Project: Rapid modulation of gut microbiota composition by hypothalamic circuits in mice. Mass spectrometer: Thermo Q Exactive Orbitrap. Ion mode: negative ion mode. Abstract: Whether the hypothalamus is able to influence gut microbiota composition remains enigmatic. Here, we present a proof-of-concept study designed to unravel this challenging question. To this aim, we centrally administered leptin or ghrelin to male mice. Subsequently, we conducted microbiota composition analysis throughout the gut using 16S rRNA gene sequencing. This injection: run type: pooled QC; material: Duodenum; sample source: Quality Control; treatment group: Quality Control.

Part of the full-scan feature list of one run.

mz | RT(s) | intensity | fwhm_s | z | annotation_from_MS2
92.008 | 21 | 1.4e6 | 29 | - |
86.000 | 27 | 1.3e6 | 23 | - |
121.945 | 27 | 7.6e5 | 29 | - |
61.988 | 31 | 7.7e6 | 49 | - |
68.996 | 31 | 9.1e5 | 36 | - |
128.037 | 31 | 9.0e5 | 33 | - |
89.025 | 31 | 8.0e5 | 36 | - |
91.004 | 37 | 6.5e7 | 39 | - |
91.004 | 47 | 9.2e7 | 23 | - |
132.993 | 47 | 7.0e5 | 39 | - |
265.148 | 50 | 2.6e6 | 10 | - |
303.233 | 53 | 1.6e6 | 10 | - |
313.239 | 57 | 6.9e6 | 10 | - | C18H33O4-
399.276 | 57 | 2.8e6 | 14 | - |
80.975 | 57 | 1.9e6 | 36 | - |
295.228 | 57 | 1.5e6 | 17 | - |
82.972 | 57 | 7.6e5 | 17 | - |
453.286 | 60 | 9.0e6 | 17 | - | cholic acid, C24H40O5 [M+HCOO]-
128.037 | 60 | 1.9e6 | 14 | - |
172.099 | 60 | 9.9e5 | 17 | - |
129.057 | 60 | 9.6e5 | 10 | - |
132.869 | 60 | 9.3e5 | 33 | - |
321.211 | 60 | 9.0e5 | 20 | - |
498.290 | 64 | 2.5e7 | 10 | 1 |
512.269 | 64 | 1.5e7 | 10 | 1 | C26H42NO7S-
149.996 | 64 | 1.3e7 | 34 | 1 |
138.021 | 70 | 6.5e5 | 13 | - |
121.031 | 70 | 6.2e5 | 13 | - |
221.013 | 74 | 2.5e6 | 20 | 1 |
468.260 | 74 | 9.1e5 | 10 | - |
141.925 | 74 | 6.9e5 | 14 | - |
182.989 | 77 | 1.7e8 | 17 | 1 |
228.994 | 77 | 1.0e8 | 17 | 1 |
61.988 | 77 | 1.1e7 | 17 | - |
514.284 | 77 | 8.5e6 | 13 | 1 |
245.984 | 77 | 4.6e6 | 13 | - |
132.993 | 77 | 3.1e6 | 13 | - |
125.930 | 77 | 1.6e6 | 17 | - |
166.995 | 77 | 1.4e6 | 17 | - |
437.291 | 77 | 1.1e6 | 10 | - | C25H41O6-
218.966 | 77 | 6.5e5 | 20 | - |
117.057 | 80 | 1.9e7 | 13 | - |
129.057 | 80 | 1.8e7 | 10 | - |
172.099 | 80 | 1.0e7 | 13 | - |
131.073 | 80 | 3.4e6 | 10 | - |
187.098 | 80 | 1.3e6 | 13 | - |
165.057 | 80 | 8.7e5 | 13 | - |
96.961 | 80 | 6.6e5 | 10 | - |
91.004 | 84 | 8.3e7 | 37 | 1 |
103.041 | 84 | 2.1e6 | 13 | 1 |
158.083 | 84 | 1.6e6 | 13 | - |
133.015 | 84 | 8.5e5 | 10 | - |
144.925 | 84 | 7.8e5 | 17 | - |
222.027 | 87 | 1.9e7 | 20 | - |
190.055 | 87 | 7.1e6 | 10 | - |
451.270 | 87 | 1.6e6 | 13 | 1 | C25H39O7-
112.987 | 90 | 9.2e7 | 13 | 1 |
135.972 | 90 | 5.2e7 | 10 | 1 |
273.020 | 90 | 1.1e7 | 23 | - |
453.286 | 90 | 6.7e6 | 10 | 1 | cholic acid, C24H40O5 [M+HCOO]-
68.996 | 90 | 5.2e6 | 13 | - |
135.031 | 90 | 3.5e6 | 13 | - |
89.023 | 90 | 2.2e6 | 13 | - |
91.029 | 90 | 1.7e6 | 23 | - |
407.280 | 90 | 1.3e6 | 10 | - |
178.052 | 90 | 1.1e6 | 16 | - |
124.956 | 90 | 1.1e6 | 13 | - |
296.982 | 90 | 1.1e6 | 13 | - |
277.123 | 90 | 6.8e5 | 16 | - |
385.223 | 94 | 1.1e7 | 10 | - | C20H33O7-
130.052 | 94 | 5.7e6 | 13 | - |
129.021 | 94 | 5.0e6 | 10 | - |
131.036 | 94 | 3.1e6 | 10 | - |
147.067 | 94 | 1.0e6 | 13 | - |
91.029 | 94 | 9.6e5 | 13 | - |
89.028 | 94 | 9.4e5 | 10 | - |
188.950 | 94 | 6.6e5 | 26 | - |
253.018 | 97 | 8.8e5 | 10 | - |
115.041 | 97 | 7.0e5 | 13 | - |
162.024 | 97 | 6.8e5 | 13 | - |
321.044 | 100 | 1.7e7 | 13 | 1 |
337.039 | 100 | 6.1e6 | 13 | 1 |
160.063 | 100 | 8.3e5 | 10 | - |
218.104 | 103 | 1.7e7 | 13 | - |
254.080 | 103 | 4.3e6 | 13 | - |
281.099 | 103 | 3.8e6 | 13 | - |
333.008 | 103 | 1.4e6 | 13 | - | C15H9O7S-
137.037 | 103 | 1.2e6 | 13 | - |
163.026 | 103 | 1.0e6 | 13 | - |
115.005 | 107 | 4.0e6 | 10 | - |
259.130 | 110 | 1.6e6 | 13 | - |
295.107 | 110 | 6.7e5 | 13 | - |
192.034 | 110 | 6.6e5 | 13 | - |
201.089 | 113 | 3.4e6 | 13 | - |
514.284 | 113 | 2.9e6 | 33 | - |
68.995 | 113 | 8.0e5 | 20 | - |
117.021 | 116 | 2.1e8 | 10 | 1 |
301.015 | 116 | 3.3e6 | 10 | - |
178.881 | 116 | 1.5e6 | 13 | - |
253.018 | 116 | 6.3e5 | 10 | - |
180.880 | 116 | 6.2e5 | 13 | - |
482.294 | 116 | 6.1e5 | 13 | 1 |
241.012 | 123 | 1.1e8 | 10 | 1 |
91.004 | 123 | 8.0e7 | 36 | 1 |
173.010 | 123 | 5.3e7 | 10 | 1 |
219.015 | 123 | 3.6e7 | 10 | 1 |
143.000 | 123 | 2.5e7 | 10 | 1 |
205.036 | 123 | 2.4e7 | 10 | 1 |
251.041 | 123 | 1.9e7 | 10 | 1 |
268.031 | 123 | 1.7e7 | 16 | 1 |
295.067 | 123 | 1.3e7 | 13 | 1 |
347.026 | 123 | 8.8e6 | 10 | - |
263.041 | 123 | 7.2e6 | 13 | 1 | C9H11O9-
208.986 | 123 | 6.8e6 | 10 | 1 |
112.989 | 123 | 4.9e6 | 10 | 1 |
129.021 | 123 | 4.7e6 | 10 | - |
99.010 | 123 | 4.6e6 | 13 | 1 |
145.015 | 123 | 3.9e6 | 10 | - |
319.028 | 123 | 2.6e6 | 13 | 1 |
264.018 | 123 | 2.6e6 | 13 | 1 |
323.062 | 123 | 2.4e6 | 13 | 1 | C11H15O11-
236.005 | 123 | 2.3e6 | 16 | 1 |
111.010 | 123 | 1.9e6 | 10 | 1 |
85.030 | 123 | 1.2e6 | 10 | - |
175.026 | 123 | 8.0e5 | 20 | - |
124.989 | 123 | 6.3e5 | 10 | - |
126.954 | 126 | 1.7e6 | 13 | - |
332.979 | 126 | 1.5e6 | 13 | - |
116.037 | 126 | 1.1e6 | 13 | - |
334.976 | 126 | 1.0e6 | 13 | - |
75.009 | 126 | 7.1e5 | 13 | - |
161.047 | 133 | 2.1e6 | 13 | - | C6H9O5-
115.005 | 143 | 4.3e7 | 13 | 1 |
231.015 | 143 | 1.2e7 | 10 | 1 |
160.063 | 143 | 5.0e6 | 13 | 1 |
71.014 | 143 | 3.1e6 | 10 | - |
179.039 | 143 | 3.0e6 | 13 | 1 |
161.010 | 143 | 1.6e6 | 13 | - |
387.202 | 143 | 1.4e6 | 16 | 1 |
232.065 | 143 | 1.1e6 | 13 | 1 |
132.869 | 143 | 8.6e5 | 39 | - |
429.213 | 143 | 7.8e5 | 16 | 1 |
196.977 | 146 | 3.7e7 | 13 | 1 |
87.009 | 146 | 2.3e6 | 10 | - |
86.000 | 149 | 1.3e6 | 33 | - |
415.197 | 153 | 1.4e6 | 16 | 1 |
343.162 | 153 | 1.3e6 | 13 | - |
406.158 | 153 | 1.1e6 | 13 | - |
61.988 | 156 | 7.5e6 | 36 | - |
87.009 | 156 | 5.7e6 | 16 | 1 |
126.937 | 156 | 3.5e6 | 16 | 1 |
226.997 | 156 | 1.9e6 | 43 | 1 |
80.975 | 156 | 1.8e6 | 16 | - |
510.252 | 156 | 1.3e6 | 16 | 1 |
319.097 | 156 | 1.1e6 | 10 | - |
133.015 | 156 | 6.7e5 | 29 | 1 |
197.023 | 156 | 6.5e5 | 10 | - |
496.274 | 159 | 1.3e7 | 16 | 1 |
273.007 | 159 | 8.8e6 | 13 | 1 |
61.988 | 159 | 7.4e6 | 46 | - |
82.955 | 159 | 2.2e6 | 10 | - |
187.073 | 159 | 1.8e6 | 13 | - |
242.997 | 159 | 1.5e6 | 13 | - |
290.107 | 159 | 1.2e6 | 13 | - | C12H20NO5S-
168.068 | 159 | 1.1e6 | 13 | 1 |
494.258 | 159 | 9.0e5 | 16 | 1 |
223.050 | 159 | 7.0e5 | 10 | - |
364.180 | 159 | 6.7e5 | 13 | 1 |
128.037 | 166 | 1.5e7 | 16 | 1 |
134.050 | 166 | 2.3e6 | 13 | - |
464.302 | 166 | 1.8e6 | 13 | 1 |
182.047 | 169 | 1.5e6 | 20 | 1 |
160.045 | 172 | 1.3e7 | 16 | 1 |
134.051 | 172 | 1.1e6 | 10 | - |
91.004 | 175 | 7.8e7 | 62 | - |
165.024 | 175 | 2.7e6 | 16 | 1 |
481.208 | 175 | 2.4e6 | 16 | 1 | C24H33O10-
61.988 | 175 | 2.4e6 | 10 | - |
164.052 | 175 | 1.7e6 | 13 | - |
86.000 | 175 | 1.2e6 | 26 | - |
119.036 | 175 | 7.4e5 | 13 | - |
245.013 | 175 | 6.9e5 | 16 | - |
110.977 | 179 | 1.8e7 | 13 | 1 |
126.906 | 182 | 2.0e7 | 13 | - |
206.046 | 182 | 1.1e7 | 13 | 1 |
242.023 | 182 | 2.2e6 | 13 | 1 |
269.041 | 182 | 1.2e6 | 13 | - |
512.269 | 185 | 3.4e7 | 23 | 1 | C26H42NO7S-
196.977 | 185 | 4.0e6 | 16 | 1 |
91.004 | 192 | 7.7e7 | 36 | 1 |
89.025 | 192 | 6.1e6 | 16 | - |
68.996 | 192 | 9.6e5 | 26 | - |
160.843 | 195 | 7.2e5 | 26 | - |
162.840 | 195 | 7.0e5 | 26 | - |
61.988 | 198 | 2.1e7 | 20 | - |
496.274 | 198 | 1.3e7 | 13 | 1 |
245.984 | 198 | 4.6e6 | 10 | - |
80.975 | 198 | 4.4e6 | 13 | - |
126.937 | 198 | 3.8e6 | 16 | - |
103.005 | 198 | 3.5e6 | 16 | 1 |
226.997 | 198 | 3.3e6 | 16 | 1 |
128.934 | 198 | 2.4e6 | 16 | - |
117.021 | 198 | 2.2e6 | 26 | - |
510.253 | 198 | 1.7e6 | 13 | 1 |
82.972 | 198 | 1.7e6 | 13 | - |
498.253 | 198 | 1.6e6 | 13 | 1 |
218.966 | 198 | 1.5e6 | 10 | - |
86.000 | 198 | 1.4e6 | 39 | - |
273.020 | 198 | 9.7e5 | 23 | - |
133.015 | 198 | 8.5e5 | 10 | - |
119.036 | 198 | 6.3e5 | 16 | - |
134.896 | 198 | 6.2e5 | 16 | - |
189.041 | 202 | 5.7e6 | 13 | 1 |
381.101 | 202 | 2.3e6 | 13 | 1 |
199.073 | 202 | 1.7e6 | 13 | - |
194.047 | 202 | 1.5e6 | 10 | - | C9H9NO4 [M-H]-
365.070 | 202 | 1.4e6 | 13 | 1 |
375.166 | 202 | 9.1e5 | 13 | 1 |
308.154 | 202 | 8.0e5 | 13 | - | C13H26NO5S-
188.057 | 208 | 2.4e7 | 16 | 1 |
185.023 | 208 | 1.4e6 | 33 | - |
146.047 | 211 | 5.2e6 | 16 | 1 |
195.052 | 211 | 2.9e6 | 20 | 1 |
212.042 | 211 | 1.8e6 | 16 | 1 |
209.042 | 211 | 1.1e6 | 16 | - |
149.047 | 211 | 1.0e6 | 23 | - |
68.996 | 211 | 9.6e5 | 16 | - |
251.052 | 211 | 7.5e5 | 13 | - |
254.015 | 215 | 9.9e5 | 23 | 1 |
92.008 | 218 | 1.8e6 | 49 | - |
351.069 | 218 | 1.0e6 | 16 | 1 |
146.029 | 221 | 2.1e6 | 16 | - |
232.065 | 225 | 1.6e6 | 13 | 1 |
86.000 | 225 | 1.2e6 | 42 | - |
132.869 | 225 | 9.7e5 | 39 | - |
68.996 | 225 | 9.6e5 | 33 | - |
150.036 | 225 | 8.8e5 | 16 | - |
134.866 | 225 | 6.5e5 | 62 | - |
91.004 | 228 | 7.8e7 | 13 | - |
89.025 | 228 | 4.5e6 | 68 | - |
498.290 | 231 | 3.5e7 | 39 | 1 |
91.004 | 244 | 7.8e7 | 23 | - |
512.269 | 244 | 2.0e7 | 19 | 1 | C26H42NO7S-
128.037 | 244 | 9.5e5 | 33 | - |
132.993 | 244 | 7.9e5 | 82 | - |
61.988 | 247 | 3.0e6 | 16 | - |
91.004 | 260 | 8.2e7 | 29 | - |
217.083 | 260 | 1.7e6 | 16 | 1 |
132.869 | 260 | 1.0e6 | 20 | - |
259.093 | 260 | 7.4e5 | 16 | 1 |
312.095 | 264 | 5.3e6 | 16 | 1 |
302.066 | 264 | 2.0e6 | 13 | 1 |
329.085 | 264 | 9.7e5 | 16 | 1 |
68.996 | 264 | 9.5e5 | 32 | - |
254.982 | 267 | 2.7e6 | 19 | 1 | C6H7O9S-
279.995 | 267 | 6.1e5 | 23 | - |
174.042 | 270 | 3.8e6 | 20 | 1 |
180.982 | 270 | 1.6e6 | 20 | 1 |
135.033 | 273 | 7.0e7 | 13 | 1 |
136.036 | 273 | 3.8e6 | 16 | - |
171.009 | 273 | 2.8e6 | 16 | 1 |
181.038 | 273 | 1.9e6 | 13 | 1 |
136.029 | 273 | 1.0e6 | 13 | - |
273.020 | 273 | 6.6e5 | 55 | 1 |
128.037 | 277 | 1.1e6 | 29 | - |
117.021 | 277 | 9.6e5 | 42 | - |
245.984 | 277 | 9.4e5 | 46 | 1 |
80.975 | 277 | 7.8e5 | 62 | - |
86.000 | 280 | 1.3e6 | 33 | - |
185.023 | 283 | 4.7e6 | 29 | 1 |
212.042 | 283 | 1.1e6 | 26 | - |
149.047 | 283 | 7.0e5 | 36 | 1 |
134.048 | 283 | 6.7e5 | 16 | - |
61.988 | 286 | 5.7e6 | 62 | - |
86.000 | 286 | 1.1e6 | 33 | - |
132.869 | 286 | 9.2e5 | 20 | - |
187.073 | 290 | 4.3e6 | 16 | 1 |
61.988 | 293 | 5.9e6 | 26 | - |
226.997 | 293 | 5.1e6 | 23 | 1 |
147.031 | 293 | 2.8e6 | 52 | 1 |
92.008 | 293 | 1.8e6 | 13 | - |
162.840 | 293 | 8.0e5 | 20 | - |
195.052 | 296 | 2.0e6 | 36 | 1 |
254.015 | 296 | 1.7e6 | 33 | - |
68.996 | 296 | 9.3e5 | 20 | - |
160.843 | 296 | 7.8e5 | 20 | - |
129.021 | 299 | 2.2e6 | 16 | 1 |
132.869 | 299 | 1.1e6 | 10 | - |
173.010 | 303 | 9.4e6 | 20 | 1 |
279.039 | 303 | 7.9e6 | 16 | 1 |
306.058 | 303 | 5.8e6 | 16 | 1 |
91.004 | 306 | 8.5e7 | 49 | 1 |
289.068 | 306 | 8.3e6 | 13 | 1 |
243.062 | 306 | 5.2e6 | 16 | 1 |
758.357 | 306 | 1.3e6 | 16 | 1 |
214.022 | 306 | 1.3e6 | 16 | 1 |
395.096 | 306 | 9.2e5 | 13 | - |
151.027 | 309 | 3.8e7 | 16 | 1 |
666.318 | 309 | 1.5e6 | 16 | 1 |
68.996 | 309 | 8.9e5 | 13 | - |
68.996 | 319 | 8.5e5 | 33 | - |
132.993 | 319 | 8.3e5 | 232 | - |
173.058 | 319 | 7.1e5 | 16 | - |
89.025 | 326 | 2.0e6 | 23 | - |
514.285 | 332 | 8.2e7 | 29 | 1 |
514.325 | 335 | 6.1e5 | 29 | 1 |
92.008 | 345 | 2.1e6 | 29 | - |
500.268 | 345 | 6.1e5 | 13 | 1 |
512.269 | 352 | 3.7e7 | 19 | 1 | C26H42NO7S-
512.286 | 355 | 7.1e5 | 16 | - |
61.988 | 358 | 2.7e6 | 23 | - |
510.253 | 358 | 8.2e5 | 16 | 1 |
487.237 | 361 | 2.2e6 | 13 | - |
160.843 | 361 | 1.4e6 | 20 | - |
162.840 | 361 | 1.4e6 | 20 | 1 |
86.000 | 361 | 1.1e6 | 33 | - |
132.869 | 361 | 9.6e5 | 55 | - |
68.996 | 361 | 8.3e5 | 29 | - |
187.862 | 361 | 7.7e5 | 16 | - |
226.997 | 365 | 3.7e6 | 16 | 1 |
254.015 | 365 | 3.3e6 | 16 | 1 |
105.020 | 365 | 9.2e5 | 20 | - |
175.026 | 365 | 6.5e5 | 20 | - |
203.068 | 368 | 2.3e6 | 13 | 1 |
266.063 | 368 | 1.1e6 | 13 | - |
239.044 | 368 | 7.1e5 | 13 | - |
91.004 | 371 | 1.0e8 | 13 | 1 |
247.094 | 371 | 7.3e5 | 16 | - |
209.067 | 375 | 1.7e6 | 13 | - |
91.004 | 381 | 9.7e7 | 13 | 1 |
514.285 | 381 | 7.6e7 | 23 | 1 |
704.298 | 384 | 8.8e5 | 10 | - |
91.004 | 387 | 1.0e8 | 13 | - |
133.016 | 387 | 4.4e6 | 17 | 1 |
89.025 | 387 | 3.1e6 | 69 | - |
189.005 | 387 | 1.9e6 | 10 | - |
128.037 | 391 | 1.2e6 | 33 | - |
746.514 | 391 | 7.5e5 | 10 | 1 |
885.553 | 391 | 6.3e5 | 13 | 1 |
766.542 | 398 | 1.5e6 | 13 | 1 |
742.540 | 404 | 9.3e5 | 26 | 1 |
514.285 | 407 | 1.7e8 | 13 | 1 |
517.284 | 407 | 1.6e6 | 13 | 1 |
128.574 | 407 | 6.7e5 | 13 | - |
128.037 | 411 | 1.1e6 | 13 | - |
91.004 | 414 | 1.2e8 | 23 | 1 |
512.268 | 414 | 1.2e6 | 16 | 1 | C26H42NO7S-
313.023 | 414 | 9.2e5 | 13 | - |
99.010 | 417 | 1.7e6 | 10 | - |
132.869 | 417 | 8.8e5 | 10 | - |
180.982 | 417 | 7.7e5 | 13 | - |
61.988 | 421 | 5.2e6 | 13 | - |
126.937 | 421 | 1.3e6 | 59 | - |
86.000 | 421 | 9.6e5 | 71 | - |
89.025 | 424 | 4.4e6 | 20 | - |
112.989 | 424 | 1.1e6 | 16 | - |
134.866 | 424 | 7.4e5 | 16 | - |
85.030 | 424 | 6.5e5 | 20 | - |
228.010 | 424 | 6.4e5 | 13 | - |
226.997 | 427 | 3.9e7 | 16 | 1 |
254.016 | 427 | 3.6e7 | 20 | 1 |
237.025 | 427 | 5.6e6 | 20 | 1 |
173.010 | 427 | 5.1e6 | 16 | 1 |
99.010 | 427 | 3.6e6 | 13 | 1 |
166.019 | 427 | 3.3e6 | 10 | - |
129.021 | 427 | 3.2e6 | 20 | 1 |
111.010 | 427 | 1.8e6 | 20 | 1 |
236.005 | 427 | 1.8e6 | 20 | 1 |
219.015 | 427 | 1.8e6 | 23 | 1 |
143.000 | 427 | 1.7e6 | 20 | 1 |
305.012 | 427 | 1.7e6 | 20 | 1 |
318.963 | 427 | 1.4e6 | 20 | 1 |
191.021 | 427 | 1.3e6 | 20 | 1 |
281.051 | 427 | 1.1e6 | 16 | 1 |
358.045 | 427 | 9.2e5 | 13 | - |
325.041 | 427 | 8.6e5 | 16 | 1 |
68.996 | 427 | 7.9e5 | 43 | - |
91.004 | 430 | 1.4e8 | 29 | 1 |
270.946 | 430 | 2.3e7 | 13 | 1 |
61.988 | 430 | 5.8e6 | 13 | - |
128.037 | 430 | 1.6e6 | 26 | - |
530.279 | 430 | 9.6e5 | 13 | 1 |
117.021 | 434 | 5.7e6 | 42 | 1 |
178.816 | 434 | 8.3e5 | 13 | - |
139.008 | 437 | 2.0e7 | 13 | 1 |
331.034 | 437 | 1.5e7 | 16 | 1 |
488.101 | 437 | 2.6e6 | 10 | - |
348.087 | 437 | 1.5e6 | 16 | 1 |
495.118 | 437 | 1.0e6 | 16 | 1 |
315.039 | 437 | 9.4e5 | 16 | 1 |
267.073 | 443 | 4.1e7 | 13 | 1 |
313.079 | 443 | 1.4e6 | 13 | - | C11H13N4O7-
128.934 | 443 | 9.0e5 | 75 | 1 |
105.020 | 443 | 6.9e5 | 88 | - |
553.101 | 447 | 3.4e6 | 13 | 1 |
786.532 | 447 | 1.4e6 | 16 | 1 |
91.002 | 447 | 1.2e6 | 75 | - |
183.034 | 450 | 5.6e6 | 10 | - |
375.060 | 450 | 1.8e6 | 10 | - |
124.993 | 453 | 1.3e7 | 13 | - |
